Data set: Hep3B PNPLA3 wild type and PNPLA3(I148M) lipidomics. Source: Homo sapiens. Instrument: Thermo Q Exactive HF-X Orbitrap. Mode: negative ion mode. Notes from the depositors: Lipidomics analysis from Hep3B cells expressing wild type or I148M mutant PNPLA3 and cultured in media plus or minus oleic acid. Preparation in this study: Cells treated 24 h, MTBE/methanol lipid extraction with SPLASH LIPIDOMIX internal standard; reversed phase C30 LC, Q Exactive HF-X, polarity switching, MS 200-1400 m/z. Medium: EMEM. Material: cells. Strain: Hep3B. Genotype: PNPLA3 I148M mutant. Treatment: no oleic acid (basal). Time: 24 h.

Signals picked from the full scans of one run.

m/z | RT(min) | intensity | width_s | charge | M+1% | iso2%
730.5481 | 10.07 | 2.8e5 | 10 | 1 | 51 | -
1110.6908 | 10.07 | 4.6e4 | 8 | - | - | -
820.5148 | 10.08 | 1.4e5 | 11 | - | - | -
1297.7635 | 10.08 | 7.3e4 | 10 | - | - | -
769.5028 | 10.10 | 3.6e5 | 6 | 1 | 40 | -
863.5638 | 10.10 | 2.0e5 | 11 | 1 | 33 | -
824.9822 | 10.10 | 1.5e5 | 12 | - | - | -
825.6398 | 10.10 | 1.4e5 | 7 | - | - | -
1580.0895 | 10.10 | 7.6e4 | 11 | 1 | 129 | -
344.9790 | 10.10 | 6.8e4 | 95 | - | - | -
877.5776 | 10.10 | 5.9e4 | 6 | - | - | -
878.5780 | 10.10 | 5.8e4 | 10 | - | - | -
486.9971 | 10.10 | 5.3e4 | 6 | - | - | -
716.6167 | 10.10 | 5.0e4 | 8 | - | - | -
960.5201 | 10.12 | 2.7e5 | 12 | 1 | 55 | 18
954.5025 | 10.12 | 1.9e5 | 9 | 1 | 52 | -
1028.5085 | 10.12 | 1.1e5 | 11 | 1 | 42 | -
841.5355 | 10.12 | 8.6e4 | 10 | - | - | -
938.5260 | 10.12 | 7.4e4 | 12 | 1 | 75 | -
1672.0783 | 10.12 | 5.9e4 | 5 | 1 | 112 | -
206.3920 | 10.12 | 4.9e4 | 9 | - | - | -
825.4576 | 10.13 | 1.5e5 | 6 | - | - | -
821.5253 | 10.13 | 1.1e5 | 5 | - | - | -
206.1358 | 10.13 | 9.8e4 | 13 | - | - | -
824.0856 | 10.13 | 7.3e4 | 4 | - | - | -
1589.0607 | 10.13 | 6.8e4 | 8 | - | - | -
206.3873 | 10.13 | 6.3e4 | 9 | - | - | -
1604.0913 | 10.14 | 3.3e5 | 7 | 1 | 95 | 53
825.5144 | 10.14 | 3.0e5 | 5 | - | - | -
845.5200 | 10.14 | 1.5e5 | 6 | 1 | 74 | -
825.4783 | 10.14 | 1.5e5 | 6 | - | - | -
926.5920 | 10.14 | 1.0e5 | 15 | 1 | 68 | -
206.1417 | 10.14 | 9.5e4 | 9 | - | - | -
1848.2129 | 10.14 | 8.8e4 | 8 | 1 | 157 | 85
1022.4907 | 10.14 | 8.6e4 | 12 | - | - | -
851.5152 | 10.14 | 7.5e4 | 5 | - | - | -
825.9883 | 10.14 | 7.0e4 | 8 | - | - | -
224.8799 | 10.14 | 4.4e4 | 7 | - | - | -
299.2594 | 10.14 | 4.3e4 | 8 | - | - | -
206.0131 | 10.14 | 4.1e4 | 4 | - | - | -
1022.6632 | 10.16 | 3.0e5 | 6 | 1 | 63 | 26
795.5188 | 10.16 | 2.1e5 | 11 | 1 | 73 | -
830.5180 | 10.16 | 1.7e5 | 9 | - | - | -
1631.1096 | 10.16 | 1.3e5 | 8 | - | - | -
814.5176 | 10.16 | 1.1e5 | 11 | - | - | -
824.1312 | 10.16 | 8.9e4 | 6 | - | - | -
1539.0477 | 10.16 | 6.7e4 | 5 | - | - | -
1554.0700 | 10.16 | 6.1e4 | 15 | 1 | 126 | -
1136.6564 | 10.17 | 2.3e5 | 6 | 1 | 45 | -
817.6903 | 10.17 | 1.3e5 | 11 | - | - | -
986.5347 | 10.17 | 9.3e4 | 12 | - | - | -
818.6807 | 10.17 | 7.2e4 | 8 | - | - | -
835.5316 | 10.19 | 3.7e5 | 13 | - | - | -
1630.1063 | 10.20 | 1.3e5 | 10 | - | - | -
895.5346 | 10.22 | 2.5e5 | 7 | 1 | 62 | -
203.0597 | 10.22 | 4.9e4 | 21 | - | - | -
871.5342 | 10.23 | 3.8e5 | 10 | 1 | 49 | 17
761.5058 | 10.23 | 9.8e4 | 9 | - | - | -
703.5109 | 10.23 | 8.7e4 | 13 | - | - | -
495.4782 | 10.23 | 5.8e4 | 19 | - | - | -
869.5362 | 10.23 | 5.0e4 | 4 | - | - | -
1455.0252 | 10.25 | 8.5e4 | 4 | - | - | -
297.1622 | 10.25 | 7.7e4 | 20 | - | - | -
1516.0376 | 10.26 | 2.3e5 | 8 | 1 | 78 | -
872.4674 | 10.26 | 1.9e5 | 9 | 1 | 64 | -
742.3486 | 10.26 | 1.1e5 | 6 | - | - | -
921.5503 | 10.26 | 8.9e4 | 4 | - | - | -
221.1544 | 10.26 | 8.8e4 | 29 | - | - | -
1473.9897 | 10.28 | 2.2e5 | 5 | 1 | 99 | 53
866.4499 | 10.28 | 1.9e5 | 7 | 1 | 66 | -
730.7038 | 10.28 | 1.4e5 | 7 | - | - | -
1496.9868 | 10.28 | 8.9e4 | 4 | - | - | -
736.8753 | 10.28 | 7.2e4 | 6 | - | - | -
1542.0586 | 10.29 | 2.3e5 | 13 | 1 | 89 | 43
838.5431 | 10.29 | 1.4e5 | 6 | - | - | -
1569.0793 | 10.29 | 9.0e4 | 12 | - | - | -
297.1530 | 10.29 | 7.7e4 | 39 | - | - | -
551.4796 | 10.29 | 7.3e4 | 14 | - | - | -
1500.0062 | 10.31 | 2.3e5 | 7 | 1 | 80 | 51
1518.0507 | 10.31 | 1.2e5 | 15 | 1 | 70 | -
1492.0382 | 10.31 | 1.0e5 | 7 | 1 | 108 | -
482.3357 | 10.31 | 8.4e4 | 15 | - | - | -
741.5277 | 10.31 | 7.4e4 | 12 | - | - | -
397.3686 | 10.32 | 1.2e5 | 75 | - | - | -
715.6124 | 10.32 | 1.0e5 | 51 | - | - | -
1512.0343 | 10.32 | 9.5e4 | 5 | - | - | -
483.4416 | 10.32 | 8.7e4 | 25 | - | - | -
285.2072 | 10.32 | 6.0e4 | 6 | - | - | -
467.4466 | 10.34 | 1.5e5 | 9 | - | - | -
708.5182 | 10.34 | 1.1e5 | 15 | - | - | -
1568.0725 | 10.34 | 1.0e5 | 10 | - | - | -
771.5187 | 10.35 | 3.7e5 | 11 | - | - | -
756.4116 | 10.35 | 1.5e5 | 9 | - | - | -
768.6795 | 10.35 | 1.5e5 | 9 | - | - | -
762.8945 | 10.35 | 1.3e5 | 9 | 1 | 50 | -
1481.0401 | 10.35 | 1.1e5 | 13 | - | - | -
241.9960 | 10.35 | 9.7e4 | 25 | - | - | -
294.1793 | 10.35 | 7.4e4 | 27 | - | - | -
1520.0556 | 10.35 | 7.0e4 | 6 | - | - | -
927.5220 | 10.37 | 1.4e5 | 4 | - | - | -
898.4826 | 10.38 | 2.9e5 | 9 | 1 | 45 | -
1526.0228 | 10.38 | 2.7e5 | 9 | 1 | 111 | 47
892.4648 | 10.38 | 2.5e5 | 10 | 1 | 50 | -
815.5074 | 10.38 | 1.4e5 | 12 | 1 | 59 | -
744.5967 | 10.38 | 1.1e5 | 4 | - | - | -
769.6965 | 10.38 | 7.5e4 | 7 | - | - | -
344.9789 | 10.38 | 5.7e4 | 15 | - | - | -
735.5819 | 10.40 | 2.0e5 | 22 | - | - | -
1537.0443 | 10.40 | 1.3e5 | 9 | 1 | 98 | 52
876.4970 | 10.40 | 1.0e5 | 10 | - | - | -
728.5244 | 10.40 | 9.6e4 | 19 | 1 | 72 | -
1480.0389 | 10.40 | 8.8e4 | 10 | - | - | -
694.4819 | 10.40 | 8.0e4 | 5 | - | - | -
206.9722 | 10.40 | 7.4e4 | 42 | - | - | -
815.6518 | 10.41 | 2.3e5 | 15 | 1 | 75 | -
508.4732 | 10.41 | 2.1e5 | 8 | - | - | -
481.3324 | 10.41 | 1.9e5 | 20 | - | - | -
856.5331 | 10.41 | 1.2e5 | 19 | - | - | -
302.8278 | 10.41 | 8.3e4 | 20 | - | - | -
846.4691 | 10.41 | 7.0e4 | 5 | - | - | -
684.5030 | 10.41 | 6.0e4 | 7 | - | - | -
859.5846 | 10.43 | 2.0e5 | 16 | 1 | 49 | -
846.5300 | 10.43 | 1.5e5 | 9 | - | - | -
831.6476 | 10.43 | 1.0e5 | 20 | - | - | -
798.6504 | 10.43 | 8.7e4 | 13 | - | - | -
935.5656 | 10.43 | 8.3e4 | 6 | - | - | -
474.2857 | 10.43 | 7.9e4 | 26 | - | - | -
951.5217 | 10.44 | 2.1e5 | 6 | 1 | 51 | -
544.4504 | 10.44 | 1.7e5 | 6 | - | - | -
571.4694 | 10.44 | 1.4e5 | 5 | - | - | -
1458.1487 | 10.44 | 1.2e5 | 8 | 1 | 84 | -
773.6405 | 10.44 | 1.0e5 | 15 | - | - | -
779.8408 | 10.44 | 8.1e4 | 9 | - | - | -
233.9305 | 10.44 | 7.1e4 | 7 | - | - | -
300.0965 | 10.44 | 5.5e4 | 7 | - | - | -
711.6531 | 10.46 | 2.6e5 | 14 | - | - | -
807.4999 | 10.46 | 8.9e4 | 11 | - | - | -
220.8770 | 10.46 | 5.9e4 | 9 | - | - | -
227.0923 | 10.46 | 4.9e4 | 9 | - | - | -
953.5377 | 10.47 | 2.0e5 | 8 | 1 | 48 | -
795.5891 | 10.47 | 1.5e5 | 13 | - | - | -
1094.6844 | 10.47 | 1.3e5 | 7 | 1 | 53 | -
699.6171 | 10.47 | 1.2e5 | 11 | 1 | 66 | 44
909.5075 | 10.47 | 1.1e5 | 10 | - | - | -
839.6134 | 10.47 | 8.5e4 | 8 | - | - | -
796.5145 | 10.47 | 8.3e4 | 14 | - | - | -
329.0326 | 10.47 | 8.2e4 | 11 | - | - | -
207.0882 | 10.47 | 7.7e4 | 10 | - | - | -
773.9191 | 10.47 | 7.1e4 | 6 | - | - | -
740.5166 | 10.49 | 2.9e5 | 9 | - | - | -
714.5530 | 10.49 | 2.5e5 | 8 | 1 | 41 | -
727.6005 | 10.49 | 1.6e5 | 20 | - | - | -
823.6244 | 10.49 | 1.1e5 | 12 | 1 | 66 | -
840.6173 | 10.49 | 7.6e4 | 5 | - | - | -
773.1369 | 10.49 | 7.6e4 | 6 | 3 | 149 | -
926.5925 | 10.49 | 7.3e4 | 4 | - | - | -
714.5028 | 10.50 | 2.3e5 | 17 | - | - | -
841.6278 | 10.50 | 8.5e4 | 5 | - | - | -
271.0157 | 10.50 | 5.3e4 | 6 | - | - | -
795.5561 | 10.51 | 1.1e5 | 9 | - | - | -
903.4915 | 10.51 | 7.1e4 | 9 | - | - | -
796.5918 | 10.53 | 8.1e4 | 10 | - | - | -
694.4306 | 10.53 | 5.6e4 | 4 | - | - | -
768.4819 | 10.53 | 5.3e4 | 5 | - | - | -
754.5454 | 10.55 | 3.1e5 | 9 | 1 | 32 | -
864.5783 | 10.55 | 6.0e4 | 4 | - | - | -
794.5560 | 10.56 | 2.9e5 | 13 | - | - | -
818.4960 | 10.56 | 9.1e4 | 4 | - | - | -
812.5855 | 10.56 | 8.8e4 | 16 | - | - | -
1476.1008 | 10.57 | 2.9e5 | 6 | 1 | 114 | 83
1466.0852 | 10.57 | 1.3e5 | 6 | - | - | -
869.5347 | 10.57 | 8.4e4 | 10 | - | - | -
483.4419 | 10.57 | 7.1e4 | 8 | - | - | -
687.5120 | 10.59 | 1.6e5 | 11 | - | - | -
1487.0794 | 10.59 | 1.3e5 | 5 | 1 | 81 | -
742.6353 | 10.60 | 1.9e5 | 15 | - | - | -
1491.1103 | 10.60 | 1.2e5 | 7 | - | - | -
1454.0765 | 10.60 | 1.1e5 | 4 | - | - | -
236.1051 | 10.60 | 9.3e4 | 39 | - | - | -
715.5084 | 10.60 | 7.2e4 | 11 | - | - | -
1518.1217 | 10.62 | 3.5e5 | 7 | 1 | 100 | 27
747.2077 | 10.62 | 2.4e5 | 11 | - | - | -
748.4897 | 10.62 | 2.3e5 | 8 | - | - | -
737.5379 | 10.62 | 2.0e5 | 9 | 1 | 63 | -
831.5274 | 10.62 | 1.9e5 | 9 | - | - | -
1586.1075 | 10.62 | 1.7e5 | 6 | 1 | 81 | -
1503.1124 | 10.62 | 1.4e5 | 11 | 1 | 88 | -
1511.0881 | 10.62 | 9.8e4 | 7 | - | - | -
862.5485 | 10.63 | 2.0e5 | 9 | - | - | -
688.4953 | 10.63 | 1.4e5 | 8 | - | - | -
945.5118 | 10.63 | 1.4e5 | 12 | - | - | -
302.8321 | 10.63 | 9.1e4 | 15 | - | - | -
747.9286 | 10.65 | 3.0e5 | 10 | 1 | 39 | -
741.5824 | 10.65 | 1.0e5 | 11 | - | - | -
481.4622 | 10.66 | 1.1e5 | 22 | - | - | -
772.5146 | 10.68 | 2.5e5 | 13 | - | - | -
820.5708 | 10.68 | 2.0e5 | 13 | 1 | 62 | -
843.5934 | 10.68 | 1.3e5 | 11 | - | - | -
747.4426 | 10.68 | 1.2e5 | 10 | - | - | -
534.4886 | 10.69 | 3.6e5 | 8 | 1 | 41 | -
1657.1262 | 10.71 | 1.6e5 | 5 | - | - | -
791.5442 | 10.72 | 2.5e5 | 6 | 1 | 35 | -
854.5755 | 10.72 | 2.2e5 | 7 | - | - | -
980.5190 | 10.72 | 9.5e4 | 5 | - | - | -
986.5364 | 10.72 | 9.2e4 | 4 | - | - | -
294.1793 | 10.72 | 8.3e4 | 8 | - | - | -
1027.2529 | 10.74 | 8.7e4 | 8 | - | - | -
212.6403 | 10.74 | 7.1e4 | 5 | - | - | -
481.3324 | 10.75 | 2.6e5 | 8 | 1 | 24 | -
779.6403 | 10.75 | 8.6e4 | 5 | - | - | -
1453.0956 | 10.77 | 3.6e5 | 9 | 1 | 88 | 38
815.6521 | 10.77 | 1.8e5 | 11 | - | - | -
886.5065 | 10.77 | 1.1e5 | 7 | 1 | 71 | -
881.4904 | 10.77 | 8.4e4 | 5 | - | - | -
210.8835 | 10.77 | 7.2e4 | 8 | - | - | -
730.6564 | 10.77 | 6.8e4 | 6 | - | - | -
686.4783 | 10.78 | 3.6e5 | 7 | 1 | 51 | -
473.2826 | 10.78 | 2.5e5 | 12 | - | - | -
479.3516 | 10.78 | 2.1e5 | 7 | - | - | -
1488.1673 | 10.78 | 2.1e5 | 7 | 1 | 106 | 39
977.7665 | 10.78 | 1.2e5 | 4 | - | - | -
242.1759 | 10.78 | 1.2e5 | 6 | - | - | -
720.5905 | 10.78 | 1.1e5 | 6 | - | - | -
722.6170 | 10.80 | 2.4e5 | 11 | 1 | 59 | -
806.5360 | 10.80 | 2.2e5 | 5 | - | - | -
439.4159 | 10.80 | 2.0e5 | 10 | - | - | -
756.5560 | 10.80 | 2.0e5 | 11 | - | - | -
944.5637 | 10.80 | 1.4e5 | 7 | - | - | -
411.3477 | 10.80 | 1.0e5 | 4 | - | - | -
1524.0455 | 10.80 | 9.6e4 | 6 | - | - | -
297.1623 | 10.80 | 8.7e4 | 13 | - | - | -
297.1531 | 10.80 | 7.4e4 | 6 | - | - | -
747.5214 | 10.81 | 3.9e5 | 6 | 1 | 67 | -
475.3602 | 10.81 | 3.7e5 | 6 | 1 | 39 | -
747.6110 | 10.81 | 3.5e5 | 10 | - | - | -
560.2286 | 10.81 | 3.2e5 | 6 | - | - | -
732.4965 | 10.81 | 3.0e5 | 4 | - | - | -
781.6317 | 10.81 | 2.6e5 | 12 | - | - | -
473.3443 | 10.81 | 2.5e5 | 4 | - | - | -
433.3301 | 10.81 | 2.1e5 | 5 | - | - | -
483.4419 | 10.81 | 1.5e5 | 9 | - | - | -
511.3263 | 10.81 | 1.4e5 | 3 | - | - | -
914.5757 | 10.81 | 1.3e5 | 4 | - | - | -
1532.0862 | 10.81 | 8.8e4 | 7 | - | - | -
505.3513 | 10.83 | 3.9e5 | 7 | 1 | 33 | -
557.2287 | 10.83 | 3.3e5 | 6 | - | - | -
562.2295 | 10.83 | 3.3e5 | 4 | - | - | -
311.1686 | 10.83 | 2.6e5 | 8 | - | - | -
559.2276 | 10.83 | 2.3e5 | 4 | - | - | -
750.9098 | 10.83 | 2.3e5 | 7 | - | - | -
1582.1050 | 10.83 | 2.3e5 | 11 | 1 | 124 | -
455.4107 | 10.83 | 1.7e5 | 10 | - | - | -
453.4313 | 10.83 | 1.6e5 | 15 | - | - | -
425.4003 | 10.83 | 1.6e5 | 6 | - | - | -
397.3687 | 10.83 | 1.5e5 | 12 | - | - | -
302.8276 | 10.83 | 1.2e5 | 6 | - | - | -
553.3384 | 10.83 | 1.2e5 | 4 | - | - | -
383.3533 | 10.83 | 7.8e4 | 8 | - | - | -
887.5557 | 10.84 | 2.8e5 | 5 | - | - | -
531.3505 | 10.84 | 2.1e5 | 5 | - | - | -
880.4872 | 10.84 | 2.1e5 | 14 | - | - | -
825.5527 | 10.84 | 1.7e5 | 7 | - | - | -
411.3843 | 10.84 | 1.6e5 | 6 | - | - | -
1026.2538 | 10.84 | 1.1e5 | 12 | - | - | -
741.5141 | 10.84 | 1.0e5 | 6 | - | - | -
702.5020 | 10.84 | 9.2e4 | 5 | - | - | -
757.5739 | 10.84 | 8.6e4 | 7 | - | - | -
762.8893 | 10.85 | 3.0e5 | 9 | 1 | 53 | -
719.5870 | 10.85 | 2.7e5 | 8 | - | - | -
797.5335 | 10.85 | 2.4e5 | 4 | - | - | -
832.5035 | 10.85 | 2.2e5 | 8 | - | - | -
685.4817 | 10.85 | 2.0e5 | 8 | - | - | -
830.5992 | 10.85 | 1.8e5 | 5 | - | - | -
743.5947 | 10.85 | 1.5e5 | 12 | - | - | -
902.5909 | 10.85 | 1.4e5 | 11 | - | - | -
745.5063 | 10.85 | 1.4e5 | 4 | - | - | -
339.2001 | 10.85 | 1.3e5 | 9 | - | - | -
206.9722 | 10.85 | 1.2e5 | 8 | - | - | -
1465.0755 | 10.85 | 1.1e5 | 4 | - | - | -
1447.1205 | 10.87 | 3.0e5 | 4 | 1 | 82 | -
1462.0707 | 10.87 | 2.7e5 | 6 | - | - | -
768.6789 | 10.87 | 2.6e5 | 9 | - | - | -
864.5564 | 10.87 | 2.5e5 | 4 | - | - | -
756.4123 | 10.87 | 2.3e5 | 9 | - | - | -
822.5317 | 10.87 | 1.6e5 | 6 | - | - | -
898.4821 | 10.87 | 1.5e5 | 4 | - | - | -
762.1080 | 10.91 | 2.5e5 | 8 | - | - | -
1552.0371 | 10.93 | 3.5e5 | 7 | 1 | 92 | -
890.5257 | 10.94 | 2.1e5 | 6 | - | - | -
214.3814 | 10.96 | 3.7e5 | 26 | - | - | -
777.1391 | 10.96 | 2.9e5 | 8 | - | - | -
793.5342 | 10.96 | 2.3e5 | 16 | - | - | -
864.5746 | 10.96 | 1.9e5 | 7 | - | - | -
771.2709 | 10.99 | 3.7e5 | 14 | - | - | -
783.9031 | 10.99 | 3.1e5 | 15 | - | - | -
1576.0777 | 10.99 | 2.6e5 | 13 | 1 | 152 | 91
906.5032 | 11.00 | 3.8e5 | 22 | - | - | -
777.9384 | 11.00 | 3.7e5 | 8 | - | - | -
302.8308 | 11.00 | 1.8e5 | 15 | - | - | -
788.1105 | 11.01 | 2.2e5 | 5 | 3 | 191 | -
811.5341 | 11.03 | 2.0e5 | 17 | - | - | -
873.5501 | 11.04 | 3.4e5 | 16 | - | - | -
720.4984 | 11.06 | 3.5e5 | 8 | - | - | -
841.5801 | 11.06 | 2.7e5 | 6 | - | - | -
826.6346 | 11.07 | 3.9e5 | 9 | - | - | -
819.6799 | 11.07 | 2.2e5 | 12 | - | - | -
795.9774 | 11.07 | 2.1e5 | 10 | - | - | -
453.4311 | 11.07 | 1.4e5 | 10 | - | - | -
928.6064 | 11.09 | 3.3e5 | 5 | 1 | 62 | -
200.6403 | 11.09 | 1.8e5 | 11 | - | - | -
206.6453 | 11.09 | 1.8e5 | 9 | - | - | -
806.5734 | 11.10 | 3.5e5 | 16 | - | - | -
809.2279 | 11.10 | 1.9e5 | 6 | - | - | -
200.6448 | 11.10 | 1.6e5 | 10 | - | - | -
840.5744 | 11.12 | 3.8e5 | 11 | - | - | -
833.5264 | 11.12 | 3.1e5 | 10 | - | - | -
776.4146 | 11.12 | 2.7e5 | 9 | - | - | -
761.5328 | 11.12 | 2.6e5 | 12 | - | - | -
1635.1398 | 11.13 | 3.8e5 | 9 | 1 | 50 | -
768.5462 | 11.13 | 2.5e5 | 5 | - | - | -
937.5831 | 11.13 | 2.5e5 | 8 | - | - | -
907.5076 | 11.13 | 1.7e5 | 6 | - | - | -
815.5642 | 11.13 | 1.2e5 | 4 | - | - | -
776.4374 | 11.14 | 2.9e5 | 10 | - | - | -
836.5833 | 11.14 | 1.7e5 | 9 | - | - | -
206.6403 | 11.14 | 1.7e5 | 12 | - | - | -
1594.0966 | 11.16 | 3.6e5 | 15 | - | - | -
757.4827 | 11.16 | 1.5e5 | 7 | - | - | -
920.5647 | 11.17 | 3.8e5 | 14 | 1 | 75 | -
1634.1348 | 11.17 | 2.3e5 | 9 | - | - | -
862.5052 | 11.19 | 2.0e5 | 6 | - | - | -
773.5383 | 11.19 | 1.2e5 | 6 | - | - | -
1593.0944 | 11.20 | 3.5e5 | 14 | - | - | -
747.6163 | 11.20 | 2.1e5 | 12 | - | - | -
1404.0058 | 11.20 | 1.5e5 | 4 | - | - | -
874.5548 | 11.23 | 2.4e5 | 14 | - | - | -
793.5565 | 11.23 | 2.1e5 | 11 | - | - | -
856.5115 | 11.25 | 3.3e5 | 7 | 1 | 59 | -
734.4978 | 11.25 | 2.4e5 | 10 | - | - | -
1566.0748 | 11.26 | 3.6e5 | 6 | 1 | 128 | -
1521.0724 | 11.26 | 2.7e5 | 9 | - | - | -
783.4989 | 11.26 | 2.6e5 | 11 | - | - | -
753.5304 | 11.26 | 2.0e5 | 8 | - | - | -
1428.0057 | 11.26 | 1.8e5 | 6 | 1 | 104 | 93
1546.0844 | 11.28 | 3.9e5 | 9 | 1 | 99 | -
689.5611 | 11.28 | 2.6e5 | 10 | - | - | -
1592.0897 | 11.28 | 2.5e5 | 10 | - | - | -
1574.0421 | 11.29 | 3.0e5 | 5 | 1 | 124 | 78
733.6845 | 11.29 | 1.6e5 | 5 | - | - | -
744.3898 | 11.30 | 3.5e5 | 6 | - | - | -
732.6963 | 11.30 | 3.4e5 | 6 | - | - | -
868.4659 | 11.30 | 2.8e5 | 5 | - | - | -
701.5844 | 11.30 | 2.1e5 | 16 | - | - | -
745.4088 | 11.32 | 1.8e5 | 5 | - | - | -
214.3930 | 11.32 | 1.5e5 | 7 | - | - | -
1600.0579 | 11.35 | 3.2e5 | 7 | 1 | 97 | 69
302.8322 | 11.35 | 2.2e5 | 18 | - | - | -
1572.1007 | 11.35 | 1.8e5 | 4 | - | - | -
200.6449 | 11.35 | 1.3e5 | 13 | - | - | -
481.3323 | 11.36 | 2.2e5 | 10 | - | - | -
1617.0952 | 11.38 | 3.8e5 | 10 | 1 | 135 | -
325.1845 | 11.38 | 2.0e5 | 20 | - | - | -
221.3874 | 11.39 | 3.3e5 | 7 | - | - | -
744.5459 | 11.39 | 2.4e5 | 16 | - | - | -
802.9844 | 11.39 | 2.3e5 | 9 | - | - | -
311.1687 | 11.39 | 2.3e5 | 26 | - | - | -
221.6439 | 11.39 | 2.0e5 | 4 | - | - | -
222.8780 | 11.39 | 1.2e5 | 11 | - | - | -
1527.0466 | 11.41 | 3.3e5 | 9 | - | - | -
1513.0503 | 11.41 | 2.9e5 | 5 | - | - | -
221.3936 | 11.41 | 2.8e5 | 6 | - | - | -
878.9102 | 11.41 | 2.7e5 | 3 | - | - | -
829.6263 | 11.41 | 2.6e5 | 4 | - | - | -
809.2287 | 11.41 | 2.5e5 | 13 | - | - | -
221.6387 | 11.41 | 2.5e5 | 5 | - | - | -
302.8272 | 11.41 | 2.3e5 | 6 | - | - | -
765.9076 | 11.41 | 2.1e5 | 8 | - | - | -
894.4827 | 11.42 | 3.2e5 | 10 | - | - | -
1671.1334 | 11.45 | 2.3e5 | 6 | - | - | -
1526.0368 | 11.45 | 2.2e5 | 11 | - | - | -
1556.0700 | 11.45 | 1.6e5 | 4 | 1 | 124 | -
848.5444 | 11.46 | 2.9e5 | 8 | - | - | -
789.5295 | 11.46 | 2.5e5 | 8 | - | - | -
299.9188 | 11.46 | 2.0e5 | 4 | - | - | -
802.6488 | 11.48 | 2.7e5 | 8 | - | - | -
813.5625 | 11.48 | 1.2e5 | 4 | - | - | -
1544.0849 | 11.48 | 9.5e4 | 16 | - | - | -
1586.1373 | 11.49 | 3.2e5 | 13 | 1 | 104 | 57
1574.1175 | 11.51 | 1.2e5 | 6 | - | - | -
958.5349 | 11.51 | 1.1e5 | 12 | - | - | -
1507.0576 | 11.52 | 1.4e5 | 13 | - | - | -
795.9770 | 11.52 | 1.4e5 | 4 | - | - | -
1446.0540 | 11.52 | 1.3e5 | 4 | - | - | -
720.1070 | 11.52 | 1.0e5 | 7 | - | - | -
858.5272 | 11.54 | 2.7e5 | 8 | - | - | -
932.5189 | 11.54 | 1.9e5 | 15 | - | - | -
1613.1536 | 11.54 | 1.4e5 | 6 | - | - | -
860.5423 | 11.54 | 1.3e5 | 8 | - | - | -
1431.0249 | 11.54 | 1.1e5 | 4 | - | - | -
708.9750 | 11.54 | 8.9e4 | 4 | - | - | -
